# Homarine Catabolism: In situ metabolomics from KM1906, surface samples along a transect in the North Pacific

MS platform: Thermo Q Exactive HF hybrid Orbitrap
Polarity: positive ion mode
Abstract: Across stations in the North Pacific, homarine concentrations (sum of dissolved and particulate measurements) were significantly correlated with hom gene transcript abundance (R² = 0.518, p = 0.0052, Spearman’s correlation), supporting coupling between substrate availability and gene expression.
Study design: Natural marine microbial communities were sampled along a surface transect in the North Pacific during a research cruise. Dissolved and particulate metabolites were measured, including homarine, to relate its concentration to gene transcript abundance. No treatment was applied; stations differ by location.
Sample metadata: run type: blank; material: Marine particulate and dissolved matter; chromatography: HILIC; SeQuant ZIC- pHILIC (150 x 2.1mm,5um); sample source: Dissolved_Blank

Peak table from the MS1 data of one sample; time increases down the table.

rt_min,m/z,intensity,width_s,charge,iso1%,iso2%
13.89,234.134,1.9e4,64,-,-,-
13.89,414.930,1.6e4,17,-,-,-
13.89,596.878,1.6e4,6,-,-,-
13.91,321.967,4.4e4,19,-,-,-
13.91,542.915,4.3e4,18,1,36,-
13.91,364.935,2.7e4,16,-,-,-
13.91,77.039,2.5e4,7,-,-,-
13.91,317.943,1.9e4,24,-,-,-
13.91,442.913,1.4e4,14,-,-,-
13.92,524.904,4.8e4,20,1,29,-
13.92,362.994,2.6e4,19,-,-,-
13.92,500.891,1.8e4,44,-,-,-
13.92,329.018,1.7e4,20,-,-,-
13.92,212.165,1.5e4,30,-,-,-
13.92,354.051,1.5e4,20,-,-,-
13.94,286.957,3.9e4,21,-,-,-
13.94,262.939,3.7e4,15,-,-,-
13.94,107.061,2.3e4,18,-,-,-
13.94,379.904,1.5e4,23,-,-,-
13.95,85.052,5.5e4,10,-,-,-
13.95,96.056,4.8e4,13,-,-,-
13.95,270.041,4.5e4,16,-,-,-
13.95,120.056,4.4e4,15,-,-,-
13.95,137.057,3.2e4,9,-,-,-
13.95,97.051,2.4e4,12,-,-,-
13.95,476.891,2.3e4,14,-,-,-
13.95,248.961,2.0e4,14,-,-,-
13.95,494.017,1.7e4,10,-,-,-
13.95,192.138,1.6e4,10,-,-,-
13.95,124.041,1.6e4,12,-,-,-
13.95,272.143,1.6e4,25,-,-,-
13.95,504.862,1.5e4,18,-,-,-
13.95,84.045,1.5e4,14,-,-,-
13.97,106.066,2.2e4,28,-,-,-
13.97,171.102,2.0e4,25,-,-,-
13.97,135.067,2.0e4,20,-,-,-
13.97,357.099,1.8e4,44,-,-,-
13.97,105.070,1.7e4,60,-,-,-
13.97,109.065,1.7e4,29,-,-,-
13.97,140.143,1.6e4,36,-,-,-
13.97,208.170,1.6e4,9,-,-,-
13.99,456.883,3.0e4,50,-,-,-
13.99,284.295,1.7e4,44,-,-,-
13.99,173.081,1.5e4,13,-,-,-
14.00,73.040,1.9e4,24,-,-,-
14.02,412.890,1.5e4,12,-,-,-
14.03,164.930,2.5e4,37,-,-,-
14.03,244.933,2.0e4,60,-,-,-
14.03,70.041,2.0e4,19,-,-,-
14.03,133.134,1.5e4,11,-,-,-
14.03,383.877,1.5e4,21,-,-,-
14.03,136.076,1.4e4,23,-,-,-
14.03,202.180,1.4e4,42,-,-,-
14.05,142.948,4.6e4,48,-,-,-
14.05,390.965,2.9e4,57,-,-,-
14.05,122.060,2.5e4,21,-,-,-
14.05,277.098,2.2e4,10,-,-,-
14.05,274.894,1.8e4,10,-,-,-
14.05,274.910,1.8e4,8,-,-,-
14.05,117.139,1.5e4,52,-,-,-
14.06,397.916,4.1e4,27,-,-,-
14.06,220.925,3.6e4,20,-,-,-
14.06,392.960,2.8e4,69,-,-,-
14.06,106.972,1.6e4,15,-,-,-
14.06,556.843,1.6e4,15,-,-,-
14.06,228.105,1.6e4,13,-,-,-
14.06,333.056,1.5e4,7,-,-,-
14.08,482.837,1.6e4,13,-,-,-
14.08,600.850,1.5e4,13,-,-,-
14.08,130.061,1.5e4,8,-,-,-
14.10,362.929,1.8e4,68,-,-,-
14.10,230.175,1.7e4,61,-,-,-
14.10,139.050,1.4e4,30,-,-,-
14.11,469.939,5.0e4,98,-,-,-
14.11,156.949,4.5e4,12,-,-,-
14.11,280.900,1.6e4,12,-,-,-
14.11,232.985,1.6e4,8,-,-,-
14.11,477.869,1.5e4,9,-,-,-
14.13,134.967,4.4e4,13,-,-,-
14.13,440.906,2.1e4,12,-,-,-
14.13,435.951,1.8e4,41,-,-,-
14.13,369.135,1.5e4,23,-,-,-
14.13,156.077,1.4e4,14,-,-,-
14.13,416.862,1.4e4,13,-,-,-
14.14,124.041,1.8e4,10,-,-,-
14.16,185.117,1.8e4,44,-,-,-
14.16,230.917,1.5e4,7,-,-,-
14.17,196.941,1.8e4,13,-,-,-
14.17,499.854,1.7e4,8,-,-,-
14.21,204.913,5.4e4,12,-,-,-
14.21,576.833,2.4e4,12,-,-,-
14.21,170.118,1.6e4,13,-,-,-
14.21,212.165,1.4e4,18,-,-,-
14.22,128.107,2.1e4,149,-,-,-
14.22,127.112,1.7e4,40,-,-,-
14.22,354.027,1.5e4,16,-,-,-
14.24,180.895,3.3e4,12,-,-,-
14.24,338.886,1.8e4,14,-,-,-
14.24,140.126,1.5e4,28,-,-,-
14.25,498.856,5.5e4,14,-,-,-
14.25,239.923,4.9e4,11,-,-,-
14.25,420.878,4.1e4,14,1,26,-
14.25,184.949,4.0e4,13,-,-,-
14.25,224.979,3.0e4,10,-,-,-
14.25,520.356,3.0e4,24,-,-,-
14.25,156.991,2.3e4,12,-,-,-
14.25,354.051,2.2e4,11,-,-,-
14.25,238.889,1.9e4,10,-,-,-
14.25,71.050,1.9e4,83,-,-,-
14.25,497.859,1.5e4,10,-,-,-
14.25,140.107,1.5e4,8,-,-,-
14.25,360.868,1.4e4,10,-,-,-
14.27,284.870,7.4e4,13,-,-,-
14.27,166.916,2.7e4,11,-,-,-
14.27,244.024,2.6e4,24,-,-,-
14.27,295.973,2.4e4,10,-,-,-
14.27,618.805,2.0e4,13,-,-,-
14.27,223.945,1.7e4,17,-,-,-
14.27,493.900,1.7e4,14,-,-,-
14.27,451.928,1.7e4,59,-,-,-
14.27,540.828,1.6e4,7,-,-,-
14.27,360.906,1.6e4,9,-,-,-
14.27,299.932,1.5e4,7,-,-,-
14.28,278.862,4.6e4,22,-,-,-
14.28,306.852,2.3e4,9,-,-,-
14.28,404.819,2.2e4,12,-,-,-
14.28,613.850,2.0e4,9,-,-,-
14.28,100.040,1.8e4,170,-,-,-
14.28,172.170,1.5e4,7,-,-,-
14.28,281.983,1.4e4,6,-,-,-
14.30,319.880,2.4e4,23,-,-,-
14.31,144.934,2.9e4,28,-,-,-
14.31,202.997,1.8e4,23,-,-,-
14.33,264.884,4.4e4,23,-,-,-
14.33,377.909,1.5e4,9,-,-,-
14.35,60.058,5.6e4,149,-,-,-
14.35,405.913,3.5e4,19,-,-,-
14.35,261.943,2.5e4,21,-,-,-
14.35,455.859,2.4e4,16,-,-,-
14.35,303.915,1.8e4,23,-,-,-
14.35,166.050,1.7e4,64,-,-,-
14.35,159.065,1.6e4,55,-,-,-
14.35,199.930,1.5e4,13,-,-,-
14.36,223.977,6.6e4,269,-,-,-
14.36,166.015,6.5e4,24,-,-,-
14.36,77.039,3.6e4,65,-,-,-
14.36,158.913,3.4e4,24,-,-,-
14.36,502.787,2.9e4,19,-,-,-
14.36,333.969,2.7e4,16,-,-,-
14.36,335.910,1.9e4,18,-,-,-
14.36,66.035,1.7e4,47,-,-,-
14.38,240.906,6.8e4,18,-,-,-
14.38,236.985,2.0e4,27,-,-,-
14.38,198.934,1.6e4,15,-,-,-
14.38,295.918,1.4e4,10,-,-,-
14.39,97.017,1.6e4,24,-,-,-
14.41,179.010,4.7e4,16,-,-,-
14.41,292.942,4.4e4,19,-,-,-
14.41,492.876,4.4e4,14,-,-,-
14.41,375.930,2.0e4,16,-,-,-
14.41,161.059,1.8e4,15,-,-,-
14.41,601.853,1.6e4,8,-,-,-
14.42,367.971,6.4e4,11,-,-,-
14.42,377.882,5.3e4,18,-,-,-
14.42,230.995,3.4e4,13,-,-,-
14.42,486.859,2.9e4,12,-,-,-
14.42,612.825,2.4e4,16,-,-,-
14.42,450.904,2.2e4,16,-,-,-
14.42,371.865,1.8e4,14,-,-,-
14.42,445.949,1.7e4,16,-,-,-
14.44,372.927,6.8e4,15,-,-,-
14.44,235.951,6.5e4,17,-,-,-
14.44,285.964,6.5e4,22,-,-,-
14.44,487.921,5.9e4,12,-,-,-
14.44,482.966,4.9e4,10,-,-,-
14.44,597.959,4.1e4,10,-,-,-
14.44,497.832,2.8e4,16,-,-,-
14.44,717.909,2.5e4,11,-,-,-
14.44,722.864,2.4e4,9,-,-,-
14.44,251.985,2.3e4,60,-,-,-
14.44,380.885,2.2e4,16,-,-,-
14.44,593.004,2.1e4,7,-,-,-
14.44,281.009,2.0e4,14,-,-,-
14.44,254.973,2.0e4,14,-,-,-
14.44,215.961,1.8e4,22,-,-,-
14.44,599.955,1.6e4,5,-,-,-
14.44,139.979,1.5e4,12,-,-,-
14.46,218.975,5.6e4,28,-,-,-
14.46,602.915,4.8e4,11,-,-,-
14.46,607.870,4.4e4,11,-,-,-
14.46,363.016,3.1e4,9,-,-,-
14.46,712.954,2.4e4,10,-,-,-
14.46,481.904,2.1e4,10,-,-,-
14.46,478.010,2.1e4,7,-,-,-
14.46,606.809,1.8e4,10,-,-,-
14.46,123.081,1.5e4,12,-,-,-
14.46,243.992,1.4e4,20,-,-,-
14.47,297.898,3.7e4,22,-,-,-
14.47,412.891,2.6e4,14,-,-,-
14.47,366.910,2.6e4,13,-,-,-
14.47,197.154,1.5e4,16,-,-,-
14.47,340.349,1.5e4,12,-,-,-
14.47,280.163,1.5e4,8,-,-,-
14.47,436.342,1.5e4,8,-,-,-
14.49,338.924,4.4e4,22,-,-,-
14.49,176.962,2.3e4,24,-,-,-
14.49,402.867,1.9e4,23,-,-,-
14.49,202.144,1.5e4,75,-,-,-
14.50,330.954,1.7e4,16,-,-,-
14.50,209.154,1.6e4,25,-,-,-
14.52,340.865,5.3e4,23,-,-,-
14.52,460.815,2.7e4,19,-,-,-
14.52,377.909,1.5e4,10,-,-,-
14.53,373.950,4.2e4,28,-,-,-
14.53,417.847,3.0e4,19,-,-,-
14.53,259.929,2.1e4,16,-,-,-
14.53,205.947,2.0e4,29,-,-,-
14.53,276.976,1.5e4,19,-,-,-
14.53,480.844,1.4e4,8,-,-,-
14.53,314.147,1.4e4,15,-,-,-
14.55,618.805,2.5e4,9,-,-,-
14.55,540.828,2.1e4,7,-,-,-
14.55,493.900,2.0e4,9,-,-,-
14.55,613.849,1.5e4,8,-,-,-
14.57,240.956,6.5e4,10,-,-,-
14.57,239.923,4.5e4,11,-,-,-
14.57,186.953,2.4e4,52,-,-,-
14.57,306.852,2.0e4,6,-,-,-
14.57,223.945,1.5e4,10,-,-,-
14.58,378.906,5.1e4,26,-,-,-
14.58,498.855,5.0e4,16,-,-,-
14.58,342.900,2.9e4,12,-,-,-
14.58,151.097,2.3e4,89,-,-,-
14.58,198.896,1.7e4,13,-,-,-
14.58,174.113,1.7e4,140,-,-,-
14.58,153.128,1.5e4,6,-,-,-
14.58,130.061,1.5e4,30,-,-,-
14.60,420.878,5.6e4,9,-,-,-
14.60,204.913,4.8e4,14,-,-,-
14.60,300.928,4.6e4,24,-,-,-
14.60,442.860,1.9e4,15,-,-,-
14.60,520.838,1.5e4,12,-,-,-
14.60,157.074,1.4e4,15,-,-,-
14.61,576.833,2.0e4,10,-,-,-
14.61,357.099,1.7e4,32,-,-,-
14.61,238.889,1.6e4,14,-,-,-
14.61,289.248,1.5e4,15,-,-,-
14.61,270.885,1.5e4,10,-,-,-
14.63,185.154,1.5e4,86,-,-,-
14.63,499.855,1.5e4,13,-,-,-
14.63,421.875,1.4e4,27,-,-,-
14.64,338.885,2.0e4,23,-,-,-
14.66,85.051,3.2e4,13,-,-,-
14.66,178.986,2.3e4,54,-,-,-
14.66,90.056,1.4e4,27,-,-,-
14.67,89.108,5.7e4,140,-,-,-
14.67,220.925,3.9e4,46,-,-,-
14.67,279.903,1.7e4,27,-,-,-
14.67,105.070,1.7e4,23,-,-,-
14.67,229.199,1.7e4,28,-,-,-
14.67,416.862,1.5e4,45,-,-,-
14.67,358.202,1.5e4,25,-,-,-
14.67,477.869,1.5e4,52,-,-,-
14.67,139.050,1.4e4,36,-,-,-
14.69,234.918,5.1e4,23,-,-,-
14.69,105.043,3.5e4,66,-,-,-
14.69,136.950,3.2e4,44,-,-,-
14.69,356.881,2.8e4,45,-,-,-
14.69,208.935,1.9e4,57,-,-,-
14.71,378.863,1.8e4,24,-,-,-
14.72,183.161,1.5e4,11,-,-,-
14.72,212.165,1.5e4,23,-,-,-
14.72,150.091,1.4e4,28,-,-,-
14.74,200.968,2.0e4,27,-,-,-
14.74,357.973,1.5e4,10,-,-,-
14.75,140.959,4.1e4,46,-,-,-
14.75,227.201,1.6e4,16,-,-,-
14.77,93.070,1.6e4,30,-,-,-
14.77,112.095,1.6e4,36,-,-,-
14.77,230.916,1.5e4,9,-,-,-
14.77,107.967,1.4e4,33,-,-,-
14.78,315.921,1.7e4,32,-,-,-
14.78,280.900,1.7e4,21,-,-,-
14.78,460.855,1.6e4,9,-,-,-
14.78,294.973,1.6e4,33,-,-,-
14.78,106.972,1.5e4,41,-,-,-
14.78,227.295,1.5e4,23,-,-,-
14.78,396.395,1.4e4,10,-,-,-
14.78,157.086,1.4e4,8,-,-,-
14.80,144.081,1.8e4,21,-,-,-
14.80,139.075,1.5e4,35,-,-,-
14.82,268.893,2.2e4,35,-,-,-
14.83,294.952,5.1e4,54,-,-,-
14.83,379.903,1.6e4,9,-,-,-
14.85,261.121,2.0e4,72,-,-,-
14.85,556.842,1.4e4,14,-,-,-
14.86,457.880,3.7e4,80,1,27,-
14.86,404.859,2.0e4,46,-,-,-
14.86,193.002,1.9e4,90,-,-,-
14.89,168.946,6.2e4,51,-,-,-
14.89,218.936,6.0e4,52,-,-,-
14.89,300.885,3.8e4,40,-,-,-
14.89,120.973,2.1e4,62,-,-,-
14.89,242.907,1.9e4,10,-,-,-
14.89,275.928,1.8e4,52,-,-,-
14.89,338.870,1.7e4,33,-,-,-
14.89,369.135,1.5e4,38,-,-,-
14.93,78.956,3.0e4,63,-,-,-
14.94,186.944,2.0e4,46,-,-,-
14.96,335.978,2.2e4,61,-,-,-
14.96,197.154,1.4e4,28,-,-,-
14.97,277.098,1.4e4,23,-,-,-
14.99,209.154,1.6e4,21,-,-,-
15.02,240.918,3.0e4,31,-,-,-
15.02,480.860,1.7e4,9,-,-,-
15.02,249.185,1.6e4,128,-,-,-
15.02,124.043,1.5e4,6,-,-,-
15.04,402.885,4.3e4,65,-,-,-
15.04,482.837,2.1e4,61,-,-,-
15.04,127.112,1.6e4,47,-,-,-
15.04,471.936,1.5e4,34,-,-,-
15.05,364.867,1.5e4,8,-,-,-
15.08,101.080,1.6e4,10,-,-,-
15.11,173.081,1.5e4,32,-,-,-
15.13,172.097,1.6e4,45,-,-,-
15.13,227.296,1.5e4,7,-,-,-
15.15,478.866,5.5e4,70,-,-,-
15.15,207.018,2.4e4,67,-,-,-
15.15,241.004,1.6e4,85,-,-,-
15.16,579.867,1.6e4,19,-,-,-
15.18,521.876,1.4e4,12,-,-,-
15.19,340.348,1.6e4,37,-,-,-
15.21,184.889,1.8e4,33,-,-,-
15.21,289.249,1.4e4,29,-,-,-
15.23,354.051,1.8e4,73,-,-,-
15.23,123.081,1.5e4,12,-,-,-
15.23,358.202,1.4e4,8,-,-,-
15.24,136.062,2.7e4,24,-,-,-
15.24,105.070,2.0e4,35,-,-,-
15.24,581.843,1.5e4,9,-,-,-
15.24,357.099,1.5e4,26,-,-,-
15.24,334.090,1.5e4,20,-,-,-
15.26,97.040,7.2e4,28,-,-,-
15.26,96.056,6.9e4,16,-,-,-
15.26,85.051,6.6e4,8,-,-,-
15.26,120.056,5.3e4,16,-,-,-
15.26,123.056,4.5e4,20,-,-,-
15.26,159.022,3.9e4,9,-,-,-
15.26,69.045,3.6e4,20,-,-,-
15.26,552.871,3.4e4,71,-,-,-
15.26,107.061,3.3e4,14,-,-,-
15.26,475.894,3.2e4,102,-,-,-
15.26,144.081,2.5e4,17,-,-,-
15.26,106.066,2.4e4,9,-,-,-
15.26,135.067,2.3e4,18,-,-,-
15.26,101.108,1.9e4,103,-,-,-
15.26,127.087,1.8e4,35,-,-,-
15.26,120.081,1.7e4,14,-,-,-
15.26,626.846,1.6e4,9,-,-,-
15.26,84.081,1.6e4,12,-,-,-
15.26,108.045,1.5e4,33,-,-,-
15.26,460.855,1.5e4,26,-,-,-
15.26,153.128,1.5e4,22,-,-,-
15.26,68.050,1.5e4,8,-,-,-
15.27,96.045,7.2e4,27,-,-,-
15.27,70.041,2.5e4,16,-,-,-
15.27,479.864,2.4e4,70,-,-,-
15.27,121.051,2.1e4,9,-,-,-
15.27,136.076,1.9e4,59,-,-,-
15.29,86.097,3.0e4,17,-,-,-
15.29,122.060,2.4e4,30,-,-,-
15.29,556.843,1.5e4,26,-,-,-
15.29,208.155,1.5e4,5,-,-,-
15.30,117.103,2.4e4,41,-,-,-
15.30,93.045,1.8e4,230,-,-,-
15.30,108.056,1.7e4,24,-,-,-
15.30,261.144,1.6e4,12,-,-,-
15.32,136.112,1.5e4,34,-,-,-
15.33,77.039,4.1e4,43,-,-,-
15.33,129.091,2.0e4,109,-,-,-
15.33,100.051,1.8e4,11,-,-,-
15.33,141.047,1.5e4,49,-,-,-
15.35,128.082,1.8e4,49,-,-,-
15.35,162.984,1.5e4,25,-,-,-
15.37,382.877,6.4e4,185,-,-,-
15.37,604.822,1.8e4,41,-,-,-
15.37,124.041,1.7e4,32,-,-,-
15.37,124.041,1.5e4,17,-,-,-
15.38,101.080,1.9e4,27,-,-,-
15.38,369.135,1.8e4,14,-,-,-
15.38,166.065,1.6e4,69,-,-,-
15.38,227.297,1.6e4,20,-,-,-
15.40,674.856,1.9e4,31,-,-,-
15.40,381.881,1.7e4,71,-,-,-
15.40,179.064,1.5e4,43,-,-,-
15.40,417.957,1.4e4,17,-,-,-
15.41,599.853,1.4e4,14,-,-,-
15.44,422.912,1.9e4,90,-,-,-
15.44,124.097,1.6e4,61,-,-,-
15.44,243.207,1.5e4,9,-,-,-
